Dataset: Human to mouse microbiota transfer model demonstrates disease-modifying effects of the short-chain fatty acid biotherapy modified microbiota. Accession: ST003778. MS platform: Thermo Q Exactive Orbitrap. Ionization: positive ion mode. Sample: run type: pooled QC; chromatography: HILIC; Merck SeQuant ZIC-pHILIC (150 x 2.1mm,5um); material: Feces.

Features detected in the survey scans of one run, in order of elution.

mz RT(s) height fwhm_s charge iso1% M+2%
474.3603 220 1.0e6 29 - - -
543.2824 221 2.6e6 26 - - -
337.2375 221 2.3e6 69 - - -
404.3029 221 2.2e6 24 - - -
399.1982 221 1.8e6 19 - - -
277.1810 221 1.7e6 20 - - -
602.3107 221 1.1e6 28 - - -
223.1699 221 1.1e6 48 - - -
314.2412 221 1.1e6 46 - - -
261.2218 222 3.8e6 32 - - -
295.1918 222 2.4e6 17 - - -
177.0553 222 1.4e6 15 - - -
349.2377 222 1.1e6 23 - - -
547.3506 222 3.2e6 25 - - -
488.2400 222 2.9e6 24 - - -
149.0237 222 2.0e6 28 - - -
352.2566 222 2.0e6 36 - - -
328.3216 222 1.9e6 71 - - -
416.2158 222 1.5e6 26 - - -
159.0656 222 1.5e6 20 - - -
514.3685 222 1.3e6 18 - - -
474.2989 222 1.2e6 19 - - -
179.1435 222 1.1e6 52 - - -
236.1134 223 5.0e6 12 - - -
502.3531 223 1.7e6 33 - - -
286.2746 223 1.4e6 52 - - -
746.4646 223 1.3e6 16 - - -
599.3417 223 1.1e6 31 - - -
171.1384 223 1.1e6 18 - - -
471.3120 223 1.0e6 23 - - -
369.2635 224 2.6e6 42 - - -
492.2993 224 2.0e6 21 - - -
658.4116 224 1.7e6 20 - - -
367.2480 224 1.5e6 26 - - -
410.1638 224 1.5e6 24 - - -
614.3859 224 1.3e6 35 - - -
456.3189 224 1.2e6 10 - - -
382.1685 224 1.1e6 16 - - -
313.2013 224 1.1e6 15 - - -
433.3323 224 1.1e6 41 - - -
313.2380 225 5.5e6 35 - - -
501.3078 225 2.3e6 24 - - -
570.3573 225 2.2e6 40 - - -
555.2823 225 1.9e6 28 - - -
155.1070 225 1.8e6 21 - - -
554.3396 225 1.1e6 24 - - -
406.2963 225 1.1e6 31 - - -
392.2542 225 1.1e6 13 - - -
558.4005 225 1.0e6 24 - - -
289.2538 225 1.0e6 14 - - -
702.4039 226 4.0e6 29 - - -
300.2900 226 4.0e6 71 - - -
569.3387 226 3.4e6 56 - - -
484.2681 226 3.3e6 39 - - -
334.2965 226 2.5e6 18 - - -
445.2907 226 1.5e6 26 - - -
123.1171 226 1.4e6 45 - - -
551.3074 226 1.3e6 23 - - -
234.1578 226 1.3e6 20 - - -
476.2398 226 1.3e6 36 - - -
344.2429 226 1.2e6 21 - - -
724.9528 226 1.2e6 14 - - -
680.4233 226 1.2e6 24 - - -
251.2011 226 1.1e6 32 - - -
574.4028 226 1.0e6 49 - - -
592.3728 227 1.1e6 38 - - -
557.2967 228 2.6e6 26 1 36 -
396.2751 228 2.0e6 28 - - -
396.1483 228 1.9e6 21 - - -
498.2855 229 2.6e6 56 - - -
541.2668 229 2.3e6 18 1 39 -
548.3517 229 1.4e6 40 - - -
615.3400 229 1.1e6 30 - - -
358.2706 230 2.0e6 17 - - -
326.2332 230 1.9e6 19 - - -
269.2117 230 1.8e6 28 - - -
379.1728 230 1.2e6 29 - - -
287.2223 231 3.0e6 45 - - -
158.1544 231 2.9e6 20 - - -
550.3425 231 2.7e6 23 - - -
703.4097 231 2.0e6 23 - - -
460.2443 231 1.6e6 45 - - -
633.3533 231 2.2e6 38 1 53 -
319.1907 231 1.9e6 19 - - -
473.3271 231 1.5e6 52 - - -
636.3992 231 1.4e6 44 - - -
467.3043 231 1.3e6 20 - - -
506.3556 231 1.1e6 13 - - -
469.3325 231 1.1e6 15 - - -
323.2586 232 2.0e6 72 - - -
337.2142 232 1.1e6 37 - - -
489.3105 233 4.8e6 33 - - -
414.1957 233 1.7e6 23 - - -
517.3326 233 1.5e6 15 - - -
346.1686 233 1.3e6 17 - - -
429.3065 233 1.2e6 24 - - -
508.3714 234 1.3e6 68 - - -
268.2277 234 1.1e6 23 - - -
464.3142 235 2.3e6 50 - - -
647.5097 235 1.8e6 34 - - -
544.3415 235 1.7e6 40 - - -
423.2748 235 1.3e6 48 - - -
463.2630 235 1.1e6 29 - - -
217.1076 236 1.6e6 23 - - -
489.3577 236 1.2e6 55 - - -
307.1908 236 1.0e6 43 - - -
480.3456 237 2.7e6 52 - - -
504.3698 237 2.5e6 28 - - -
525.2721 237 2.2e6 26 - - -
553.3402 237 2.2e6 54 - - -
680.4247 237 1.2e6 11 - - -
485.2712 237 1.1e6 8 - - -
470.2527 237 1.1e6 19 - - -
561.2924 238 2.5e6 23 - - -
289.2936 238 1.4e6 53 - - -
309.2793 238 1.4e6 53 - - -
253.2167 239 1.8e6 20 - - -
462.2600 240 2.9e6 38 - - -
586.2952 240 2.2e6 39 - - -
378.2378 240 2.1e6 30 - - -
303.2315 240 2.0e6 57 - - -
305.2496 240 1.9e6 77 - - -
380.1911 240 1.7e6 16 - - -
228.1962 240 1.7e6 56 - - -
573.2953 240 1.4e6 42 - - -
480.3089 240 3.3e6 55 - - -
234.1489 240 2.2e6 27 - - -
438.2989 242 3.0e6 46 - - -
352.2238 242 1.6e6 33 - - -
585.2922 243 5.7e6 52 - - -
391.2855 243 2.6e6 24 - - -
408.3119 243 2.3e6 27 - - -
289.2377 243 1.7e6 24 - - -
587.3059 243 1.5e6 34 - - -
476.2744 243 1.3e6 44 - - -
165.1279 243 1.2e6 11 - - -
479.2965 243 1.2e6 50 - - -
340.2579 243 1.1e6 10 - - -
289.2136 243 1.0e6 14 - - -
264.1812 244 2.1e6 24 - - -
195.1386 244 1.4e6 63 - - -
412.1797 244 1.3e6 19 - - -
247.1544 244 1.1e6 33 - - -
333.2641 245 5.0e6 25 - - -
344.2578 245 2.8e6 25 1 25 -
163.1333 245 2.6e6 16 - - -
584.3245 245 1.4e6 57 - - -
608.3865 245 1.3e6 24 - - -
436.2441 245 1.2e6 26 - - -
483.3648 245 1.2e6 42 - - -
828.5151 245 1.0e6 35 - - -
481.3502 245 1.0e6 33 - - -
533.2952 246 4.8e6 22 - - -
363.1952 246 2.8e6 26 - - -
478.2556 246 2.3e6 36 - - -
321.2429 246 2.1e6 71 - - -
280.2636 246 2.1e6 71 - - -
341.2688 246 2.1e6 52 - - -
564.3600 246 1.5e6 13 - - -
335.2221 246 1.5e6 60 - - -
349.1788 246 1.5e6 39 - - -
406.2333 246 1.4e6 32 - - -
510.3545 246 1.3e6 27 - - -
415.2909 246 1.2e6 32 - - -
478.2932 247 4.2e6 49 - - -
492.2354 247 2.6e6 41 - - -
213.1491 247 1.7e6 31 - - -
542.3261 247 1.5e6 37 - - -
503.2885 247 1.3e6 34 - - -
446.2309 247 1.2e6 30 - - -
506.3566 247 1.1e6 20 - - -
652.4131 247 1.1e6 27 - - -
334.2675 248 1.2e6 12 - - -
445.2344 249 1.9e6 25 - - -
696.4342 249 1.2e6 32 - - -
479.2587 249 1.0e6 8 - - -
534.2983 250 2.2e6 17 - - -
374.2294 250 1.5e6 14 - - -
518.3271 250 1.4e6 14 - - -
341.2106 250 1.2e6 74 - - -
398.3270 250 1.1e6 47 - - -
841.4825 250 1.1e6 22 - - -
422.3099 250 5.1e6 34 1 29 -
442.3772 250 4.1e6 66 1 22 -
523.3605 250 3.4e6 54 - - -
525.3766 250 3.1e6 58 - - -
284.2954 250 2.1e6 53 - - -
498.3468 250 2.0e6 44 - - -
379.2462 250 1.4e6 42 - - -
414.2597 250 1.4e6 31 - - -
575.3085 250 1.3e6 34 - - -
343.2844 250 1.1e6 54 - - -
209.1543 250 1.1e6 23 - - -
304.2852 250 1.1e6 47 - - -
210.1130 251 1.5e6 16 - - -
412.2705 252 2.2e6 53 - - -
360.1470 252 1.8e6 38 - - -
359.2794 252 1.7e6 52 - - -
353.2325 252 1.4e6 50 - - -
394.2277 252 1.4e6 25 - - -
339.2534 253 2.9e6 70 - - -
589.3029 253 1.3e6 30 - - -
390.3218 253 1.3e6 76 - - -
244.1911 253 1.2e6 29 - - -
279.1715 254 5.0e6 44 - - -
346.2589 254 3.8e6 42 - - -
482.3609 254 3.7e6 46 - - -
441.2020 254 2.9e6 40 1 36 -
325.2741 254 1.9e6 70 - - -
466.3253 254 1.3e6 54 - - -
480.2779 254 1.3e6 33 - - -
519.2823 254 1.2e6 48 - - -
268.2276 254 1.1e6 33 - - -
410.3271 255 5.6e6 34 1 39 -
482.3254 255 3.0e6 56 - - -
316.3214 255 2.2e6 53 - - -
505.2673 255 1.4e6 42 - - -
151.0759 255 1.1e6 21 - - -
652.3644 256 4.3e6 33 1 37 -
567.3187 256 1.8e6 24 - - -
476.3074 256 1.8e6 19 - - -
459.3830 256 1.4e6 26 - - -
423.3624 257 2.7e6 69 - - -
330.2398 257 2.0e6 29 - - -
452.2771 257 1.8e6 43 - - -
432.2819 257 1.4e6 21 - - -
517.3017 257 1.3e6 14 - - -
501.3123 257 1.1e6 6 - - -
376.2238 258 2.8e6 34 - - -
427.2668 258 2.3e6 32 - - -
598.3707 259 2.3e6 31 1 36 -
535.3297 259 2.3e6 30 - - -
494.3227 259 1.9e6 44 - - -
398.2015 259 1.1e6 5 - - -
680.5188 260 2.0e6 24 - - -
424.2810 260 1.5e6 59 - - -
410.2914 260 1.3e6 33 - - -
491.3737 260 1.2e6 24 - - -
555.3118 261 1.3e6 21 - - -
395.2431 263 1.7e6 44 - - -
411.1930 263 1.3e6 33 - - -
397.3132 263 1.3e6 60 - - -
304.1744 263 1.2e6 31 - - -
439.3575 264 3.5e6 74 - - -
377.2322 264 1.9e6 42 - - -
413.1742 264 1.7e6 47 - - -
442.2442 264 1.5e6 52 - - -
416.2474 264 1.2e6 33 - - -
305.1873 265 2.4e6 26 - - -
553.2945 265 1.9e6 28 - - -
355.2483 265 1.9e6 46 - - -
307.2636 265 1.9e6 64 - - -
373.2586 265 1.2e6 43 - - -
343.1875 265 1.1e6 17 - - -
303.1708 266 5.5e6 31 - - -
313.1768 266 1.4e6 54 - - -
445.2943 266 1.2e6 8 - - -
429.2689 268 1.5e6 34 - - -
410.2551 268 1.4e6 27 - - -
346.1680 268 1.1e6 5 - - -
324.2175 268 1.1e6 25 - - -
445.2992 268 1.0e6 16 - - -
471.3468 269 2.9e6 39 - - -
371.2423 269 1.2e6 57 - - -
510.3552 269 1.2e6 10 - - -
370.2603 269 1.1e6 59 - - -
361.2952 269 2.0e6 32 - - -
624.4484 269 1.6e6 43 - - -
378.2370 270 1.2e6 11 - - -
357.2632 271 1.6e6 50 - - -
943.5286 271 1.4e6 18 1 67 -
355.1888 271 1.2e6 7 - - -
464.2414 271 1.1e6 56 - - -
503.3374 271 1.1e6 55 - - -
413.2515 271 1.0e6 17 - - -
455.3502 272 2.5e6 55 - - -
351.2166 272 1.7e6 51 - - -
440.3611 272 1.4e6 49 - - -
362.2104 272 1.2e6 11 - - -
333.2067 272 1.1e6 81 - - -
315.1937 272 1.0e6 43 - - -
442.2829 273 2.6e6 42 - - -
342.2399 273 1.7e6 17 - - -
531.3129 273 1.4e6 58 - - -
253.0710 273 1.4e6 7 - - -
350.1240 273 1.1e6 15 - - -
368.2181 273 1.0e6 42 - - -
487.3423 274 1.3e6 58 - - -
388.2712 274 1.2e6 5 - - -
375.2740 275 2.2e6 42 - - -
375.2163 275 2.1e6 50 - - -
125.0364 275 1.8e6 7 - - -
561.3297 275 1.5e6 23 - - -
471.2803 275 1.4e6 36 - - -
339.1931 275 1.4e6 44 - - -
437.3024 275 1.4e6 23 - - -
379.3060 275 1.2e6 22 - - -
428.2653 276 5.5e6 47 - - -
306.1339 276 3.4e6 18 - - -
516.2997 276 2.7e6 27 - - -
180.1024 276 1.6e6 31 - - -
401.2081 277 3.3e6 9 - - -
377.2904 277 2.3e6 21 - - -
425.3082 277 1.4e6 37 - - -
370.2334 277 1.1e6 22 - - -
434.1823 277 1.1e6 7 - - -
416.1709 278 2.7e6 10 1 39 -
430.3167 278 2.2e6 14 - - -
402.2056 278 1.3e6 22 - - -
414.1551 278 1.0e6 13 - - -
400.1396 278 4.4e6 6 1 25 -
444.2961 278 2.6e6 23 - - -
477.2724 278 2.3e6 29 - - -
272.1136 278 2.0e6 7 - - -
255.0868 278 1.6e6 6 - - -
404.2642 278 1.2e6 24 - - -
308.1498 278 1.1e6 11 - - -
448.2814 279 3.1e6 14 - - -
402.2856 279 1.8e6 8 - - -
450.1766 279 1.5e6 6 - - -
430.2796 280 1.6e6 34 - - -
521.2975 280 1.1e6 9 - - -
418.2615 280 1.0e6 20 - - -
621.3134 281 4.8e6 25 1 36 -
518.3514 281 2.7e6 26 - - -
428.3009 281 2.6e6 7 - - -
404.2120 281 1.1e6 36 - - -
460.2917 282 5.6e6 13 1 29 -
291.1959 282 4.3e6 20 - - -
327.2174 282 3.4e6 24 - - -
603.3034 282 3.4e6 25 1 48 -
434.2570 282 3.4e6 5 - - -
466.2924 282 2.8e6 5 1 30 -
450.2965 282 2.8e6 7 - - -
436.2688 282 2.7e6 7 - - -
364.1885 282 2.3e6 22 - - -
547.3114 282 2.3e6 7 - - -
329.2324 282 2.0e6 7 - - -
607.3136 282 2.0e6 7 - - -
386.2540 282 1.8e6 23 - - -
609.3284 282 1.8e6 12 - - -
510.3287 282 1.7e6 7 - - -
349.2586 282 1.6e6 8 - - -
357.2056 282 1.5e6 45 - - -
239.1646 282 1.4e6 23 - - -
545.2922 282 1.4e6 5 - - -
407.2044 282 1.3e6 51 - - -
331.2478 282 1.3e6 18 - - -
406.2238 282 1.2e6 12 - - -
511.2562 282 1.2e6 5 - - -
539.3450 282 1.0e6 5 - - -
586.3426 283 3.0e6 19 1 45 -
411.2378 283 2.8e6 30 - - -
423.2742 283 2.6e6 12 - - -
412.2417 283 2.5e6 40 - - -
446.2756 283 2.3e6 21 - - -
410.2253 283 1.5e6 30 - - -
650.3418 283 1.2e6 8 - - -
496.3048 283 1.1e6 5 - - -
342.2039 283 1.1e6 18 - - -
524.2608 284 1.3e6 23 - - -
369.2269 287 1.3e6 52 - - -
424.3069 288 4.2e6 26 - - -
520.2807 288 1.0e6 24 - - -
316.2245 289 2.2e6 15 - - -
373.2764 289 1.8e6 14 - - -
350.1738 289 1.7e6 14 - - -
388.1871 289 1.7e6 16 - - -
355.2646 289 1.2e6 23 - - -
265.1553 290 3.2e6 16 1 22 -
251.1646 290 2.1e6 24 - - -
319.1659 290 1.8e6 26 - - -
277.1293 290 1.7e6 6 - - -
354.2039 290 1.3e6 14 - - -
424.2068 290 1.2e6 36 - - -
403.2547 290 1.1e6 14 - - -
400.2334 290 1.0e6 14 - - -
541.2669 291 4.5e6 7 - - -
405.2194 291 3.2e6 7 - - -
345.2281 291 2.3e6 6 - - -
362.1723 291 2.2e6 8 - - -
402.2493 291 2.1e6 18 - - -
292.2128 291 1.9e6 5 - - -
407.2392 291 1.8e6 15 - - -
333.1575 291 1.4e6 5 - - -
458.2765 291 1.3e6 7 - - -
137.0963 291 1.3e6 7 - - -
385.2199 291 1.3e6 17 - - -
387.2377 291 1.3e6 22 - - -
423.2230 291 1.2e6 10 - - -
534.2931 291 1.2e6 7 - - -
496.3059 291 1.2e6 5 - - -
350.2077 291 1.1e6 42 - - -
328.1880 291 1.1e6 15 - - -
361.1768 291 1.0e6 16 - - -
273.1833 291 1.0e6 34 - - -
347.2437 292 4.9e6 6 - - -
364.2704 292 3.8e6 7 - - -
332.1830 292 2.9e6 8 - - -
393.2271 292 2.8e6 44 - - -
